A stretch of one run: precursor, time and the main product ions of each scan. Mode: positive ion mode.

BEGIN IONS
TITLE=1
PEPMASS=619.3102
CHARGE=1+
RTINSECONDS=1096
96.9220 6
121.9483 3
133.0850 4
199.1490 5
288.9207 7
289.2790 2
328.8030 6
333.1980 1
349.8826 3
350.1163 2
366.7250 3
366.9814 2
380.2048 6
455.3383 3
469.9192 2
486.8770 1
495.2530 5
497.8723 2
499.3578 13
505.8415 3
508.8460 5
517.8099 3
527.6756 2
568.3135 2
574.1339 2
581.6442 1
616.7355 1
619.3104 100
END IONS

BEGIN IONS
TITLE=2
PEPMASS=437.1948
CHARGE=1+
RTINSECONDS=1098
69.0670 1
83.0486 6
90.9735 3
110.0326 6
119.0855 5
147.0060 3
166.0591 7
167.9922 8
191.1048 1
234.0322 3
254.1395 4
275.8544 2
277.1590 2
285.1355 5
303.1140 3
304.2247 1
323.9503 3
340.9566 1
355.3181 2
363.2498 2
378.2519 4
380.8165 6
405.1605 3
408.2747 2
421.2054 2
434.8356 1
435.2444 1
437.1929 100
END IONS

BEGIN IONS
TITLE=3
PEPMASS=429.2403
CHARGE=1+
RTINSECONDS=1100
73.0467 37
90.9766 84
106.9476 30
123.1160 47
133.1030 10
158.9640 100
185.0934 38
196.1035 8
217.0585 4
225.9137 5
226.9534 32
227.1005 6
231.0553 9
243.1297 7
249.0500 11
255.2267 5
299.1277 22
305.1568 33
315.8791 37
360.9487 21
362.0836 6
367.0075 12
390.6625 11
401.1079 8
413.0758 9
413.6700 7
414.3034 28
414.3363 28
END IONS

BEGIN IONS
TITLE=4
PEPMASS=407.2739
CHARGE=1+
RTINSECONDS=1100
90.9772 54
163.0036 17
167.0425 13
209.0603 20
217.1251 10
232.9470 34
247.9797 9
256.1167 5
261.8159 7
261.8322 5
266.2301 7
279.1506 17
317.2603 22
321.1358 7
331.1806 19
337.6967 17
343.1985 4
343.2269 14
343.6617 7
351.2904 22
363.0432 7
375.2521 100
376.2531 46
377.2302 17
377.3010 17
389.2953 5
407.2744 91
END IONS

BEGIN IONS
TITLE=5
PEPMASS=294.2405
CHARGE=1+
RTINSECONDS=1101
90.9781 69
114.9613 46
133.0999 10
139.9134 13
140.1132 7
158.9629 11
160.1324 6
180.8946 16
205.0261 9
219.7555 11
221.8779 12
264.1105 20
265.1383 22
267.2030 15
294.2426 100
END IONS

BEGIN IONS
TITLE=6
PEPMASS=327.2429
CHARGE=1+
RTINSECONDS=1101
73.0765 46
91.0527 100
93.0593 38
97.0994 56
98.9833 12
120.9662 39
129.9883 23
164.9419 39
174.0805 70
176.8693 4
177.1877 11
183.0294 75
183.0750 6
185.9973 27
187.0813 64
187.1524 5
192.9833 12
226.2101 8
229.1016 39
240.0991 48
240.1690 5
270.1577 35
310.3365 34
END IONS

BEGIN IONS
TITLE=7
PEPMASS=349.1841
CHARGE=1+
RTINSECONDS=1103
82.9444 15
82.9859 1
177.0664 3
194.1159 6
214.9163 2
217.8233 2
225.1490 2
235.0937 7
235.1286 6
235.1655 1
277.3273 1
317.2107 4
317.2505 5
319.1487 12
331.1846 2
334.2369 5
349.1824 100
END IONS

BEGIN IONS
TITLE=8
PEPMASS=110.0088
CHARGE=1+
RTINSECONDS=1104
67.9320 39
68.8867 6
69.0442 100
69.0842 6
80.0515 33
END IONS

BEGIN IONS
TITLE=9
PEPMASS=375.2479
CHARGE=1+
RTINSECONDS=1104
77.0470 5
90.9769 46
91.9811 23
148.0840 43
148.1189 5
149.0955 10
171.1370 23
222.7593 6
227.0952 5
235.7695 5
235.8229 7
263.2360 4
274.1343 15
301.8882 26
304.8944 8
323.8217 13
343.1865 19
343.2223 16
344.2253 40
345.1340 12
357.1986 28
372.8607 7
375.2520 100
END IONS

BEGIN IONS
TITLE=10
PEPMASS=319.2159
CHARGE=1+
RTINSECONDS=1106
100.0470 34
131.8409 8
139.0355 36
145.1009 64
159.1151 35
159.1424 4
184.8882 36
186.1857 23
211.8285 24
214.9174 52
214.9498 6
246.8666 100
246.9134 9
255.1427 66
255.2094 5
277.2980 7
278.2711 27
278.3070 5
END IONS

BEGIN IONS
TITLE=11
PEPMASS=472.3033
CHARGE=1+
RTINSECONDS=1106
80.9459 20
81.0718 15
90.9737 6
106.0391 22
119.0832 17
119.1359 4
245.0642 7
249.1452 32
249.2124 3
259.1139 7
291.1566 7
316.1646 8
317.1025 22
317.1449 4
328.8123 10
336.1912 5
336.8534 5
339.1458 6
355.1276 10
404.8940 12
405.1395 10
411.3058 7
415.2792 11
426.0534 11
431.1744 18
442.1974 5
454.2902 22
472.3028 100
END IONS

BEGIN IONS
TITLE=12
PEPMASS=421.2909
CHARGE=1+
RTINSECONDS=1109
72.8956 5
86.0970 22
90.9745 21
95.0801 4
147.1801 15
150.0219 5
158.9614 35
207.0963 42
216.9199 30
222.1200 16
235.1255 17
239.0917 46
250.1501 16
281.1669 21
316.2288 7
316.8042 5
324.3629 15
360.2008 21
364.1303 23
387.3513 9
389.9408 9
390.2638 8
390.8482 4
405.4818 6
405.8111 7
406.1200 4
418.7875 4
421.2921 100
END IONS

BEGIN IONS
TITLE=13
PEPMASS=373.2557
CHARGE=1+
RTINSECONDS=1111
90.9740 15
91.0993 3
91.1105 3
145.0650 2
164.9180 3
176.9194 4
180.0240 2
217.1189 13
217.1817 1
226.2153 10
229.9069 6
255.2368 8
285.8772 7
317.3464 1
343.1354 7
343.1913 1
343.2255 18
343.3073 1
343.8038 3
358.1949 1
359.3324 2
373.2567 100
END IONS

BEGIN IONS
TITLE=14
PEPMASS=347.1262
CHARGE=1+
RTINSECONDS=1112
80.9471 100
89.0590 78
98.9177 26
133.8957 44
172.1898 6
197.8914 43
197.9244 5
203.0638 24
212.8766 50
226.2213 12
230.1723 24
235.8824 54
235.9244 7
286.8183 16
287.1521 15
288.2326 34
289.1075 19
317.2177 42
317.2503 5
325.6898 28
340.7032 8
END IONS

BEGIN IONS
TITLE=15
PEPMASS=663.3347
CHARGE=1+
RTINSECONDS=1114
161.9425 3
226.9544 6
250.9372 2
262.9174 5
269.1342 3
323.1582 4
325.1327 3
334.7429 4
359.1832 3
371.2004 6
390.8540 8
401.8190 3
441.2549 7
445.8153 4
446.3665 2
449.2823 4
461.9777 2
462.7737 2
469.7937 4
472.2738 5
551.1041 4
600.1062 2
600.1816 2
607.3917 4
613.6914 2
614.7155 4
660.5477 4
663.3368 100
END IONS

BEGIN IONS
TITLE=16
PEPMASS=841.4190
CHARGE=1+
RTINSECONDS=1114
90.9779 11
187.9425 4
202.1721 2
205.0679 3
216.9198 4
226.9502 27
255.9310 3
356.8731 3
456.0250 2
502.8288 6
553.8301 2
571.7736 1
614.7037 1
680.8019 2
703.7330 2
773.7337 4
841.4158 100
END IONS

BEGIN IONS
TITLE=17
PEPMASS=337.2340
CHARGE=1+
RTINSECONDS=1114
64.9774 46
64.9990 5
69.0706 41
75.0457 20
79.0778 7
80.9501 7
95.0829 11
123.0382 15
126.0470 11
127.0368 41
127.0720 3
135.0005 15
155.1418 27
163.0711 14
165.9817 22
166.0144 3
166.9886 6
204.9578 13
275.1650 20
289.1366 28
289.1783 3
307.1902 64
307.2433 8
307.2835 4
337.2352 100
END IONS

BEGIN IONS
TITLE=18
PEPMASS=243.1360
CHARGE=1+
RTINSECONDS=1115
68.9818 13
71.0470 56
71.0693 5
81.0687 83
85.0265 100
85.0382 91
114.0912 43
114.1469 5
172.9327 42
184.0244 33
191.0069 4
201.2327 5
239.1078 8
END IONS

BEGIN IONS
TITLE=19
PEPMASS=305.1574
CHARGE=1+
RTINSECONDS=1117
65.0378 4
69.0326 9
105.0349 10
105.0834 1
112.9905 5
116.9941 2
135.0012 4
178.8723 3
193.0812 3
193.1087 1
217.0542 1
230.0808 5
230.1247 1
237.1873 1
275.1269 4
275.1601 1
305.1575 100
END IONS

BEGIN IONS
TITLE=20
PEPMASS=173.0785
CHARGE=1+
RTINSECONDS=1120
74.9303 84
74.9597 8
91.9784 19
132.1579 18
145.0757 86
168.8279 7
173.0785 100
END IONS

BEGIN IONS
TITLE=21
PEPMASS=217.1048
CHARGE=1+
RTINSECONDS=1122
80.9473 52
82.9453 28
82.9838 4
83.0833 13
92.0480 40
120.0777 42
120.0914 17
144.1404 8
145.8588 9
146.1145 4
180.0283 53
180.0614 7
202.1580 7
217.1060 100
END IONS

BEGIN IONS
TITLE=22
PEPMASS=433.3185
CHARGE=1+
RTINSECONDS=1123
69.0203 25
80.9511 7
83.0506 26
124.0852 5
147.1171 7
148.9337 14
158.9620 12
165.0861 9
191.0980 11
197.9106 11
232.8939 9
250.9160 19
250.9423 4
255.2025 19
255.2393 3
261.1469 11
307.2690 9
317.1717 7
332.2633 17
333.1989 12
337.2015 14
362.8586 5
365.0976 15
365.2698 5
377.2221 23
395.2021 4
403.2802 7
433.3148 100
END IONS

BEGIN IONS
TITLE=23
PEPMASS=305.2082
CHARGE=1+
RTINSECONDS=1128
88.0182 18
107.1085 6
121.1005 26
177.1217 43
187.0716 36
191.1394 23
209.0773 29
260.0172 6
302.0516 20
305.2060 100
END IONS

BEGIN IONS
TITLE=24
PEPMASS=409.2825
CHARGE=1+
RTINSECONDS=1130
80.9468 11
95.0469 15
116.0699 8
123.0420 20
136.0447 13
140.8354 4
142.0255 47
142.9277 4
144.0210 11
160.0423 7
204.9569 12
208.1021 16
237.2212 15
251.1199 11
268.2621 59
268.7684 3
287.1234 6
301.1373 19
307.2216 7
335.2507 5
343.1102 5
349.1001 11
351.2762 10
351.7556 6
352.2752 13
365.2284 9
377.2216 9
409.2863 100
END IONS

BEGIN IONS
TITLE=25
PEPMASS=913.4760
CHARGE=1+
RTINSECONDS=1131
90.9748 5
122.9215 2
158.9636 3
218.9189 1
226.9506 1
265.9598 2
334.9156 2
337.9920 2
352.8994 2
432.8387 1
439.7845 1
449.1454 1
492.4684 1
508.8255 1
517.1716 2
531.2504 4
553.8101 1
573.1605 2
597.7967 1
712.7305 1
716.7868 1
764.8226 1
780.0397 3
803.8063 1
804.3889 3
845.6275 1
846.5401 1
913.4755 100
END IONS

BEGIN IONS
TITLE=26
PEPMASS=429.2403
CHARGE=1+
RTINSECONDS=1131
83.0845 14
90.9759 100
158.9637 42
198.0797 4
226.9507 63
271.0786 9
272.8101 6
282.2815 18
283.8150 5
293.1516 13
309.0972 7
317.1136 6
351.1577 8
374.2270 14
411.2867 8
414.3748 11
414.3923 7
END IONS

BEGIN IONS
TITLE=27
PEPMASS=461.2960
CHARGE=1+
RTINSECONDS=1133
64.9758 7
174.9351 4
191.1964 7
268.2650 5
269.2696 6
290.2441 20
291.0867 4
311.1313 21
335.2975 13
372.8109 9
378.9952 8
393.3075 100
394.3129 6
419.2725 15
433.2855 8
END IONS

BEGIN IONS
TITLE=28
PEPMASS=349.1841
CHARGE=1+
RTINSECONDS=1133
69.0679 11
72.0699 1
77.0292 1
82.9426 3
97.0997 5
125.9441 3
187.2224 1
211.1347 8
227.1162 2
242.8550 4
293.1329 6
299.9026 1
302.8899 2
319.1294 8
349.1838 100
END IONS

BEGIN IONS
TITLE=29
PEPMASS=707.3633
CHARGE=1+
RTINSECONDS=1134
90.9755 7
204.0897 5
231.0865 5
242.9224 3
288.9186 27
303.0823 13
306.8935 8
333.1727 13
349.7903 4
377.9024 11
378.0939 11
378.1340 2
382.7879 3
393.3420 2
416.8830 7
419.9132 2
427.8352 3
444.8545 6
502.7611 28
502.8029 8
510.7483 2
525.3080 4
554.3073 9
574.2612 6
617.7621 9
649.1273 2
689.0810 12
707.3615 100
END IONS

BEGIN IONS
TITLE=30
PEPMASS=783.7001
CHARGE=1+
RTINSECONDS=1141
249.0388 12
262.9154 10
285.3283 6
326.3768 100
326.9029 5
327.0305 9
327.3812 29
327.8914 5
342.3687 6
401.9397 10
446.8877 4
455.2118 15
465.2228 13
498.8953 6
500.6959 9
512.8178 7
578.8841 4
581.6125 11
603.9146 12
647.2554 6
658.8601 13
660.9633 28
END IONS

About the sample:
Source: Homo sapiens
Acquired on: 6540 Q-TOF LC/MS
Preparation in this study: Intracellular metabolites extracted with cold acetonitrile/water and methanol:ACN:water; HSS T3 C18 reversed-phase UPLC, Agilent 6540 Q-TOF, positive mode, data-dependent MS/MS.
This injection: time: 16 h; material: MAIT cells (CD161+ TCR Va7.2+), intracellular extract; treatment: anti-CD3/CD28 antibodies
Project: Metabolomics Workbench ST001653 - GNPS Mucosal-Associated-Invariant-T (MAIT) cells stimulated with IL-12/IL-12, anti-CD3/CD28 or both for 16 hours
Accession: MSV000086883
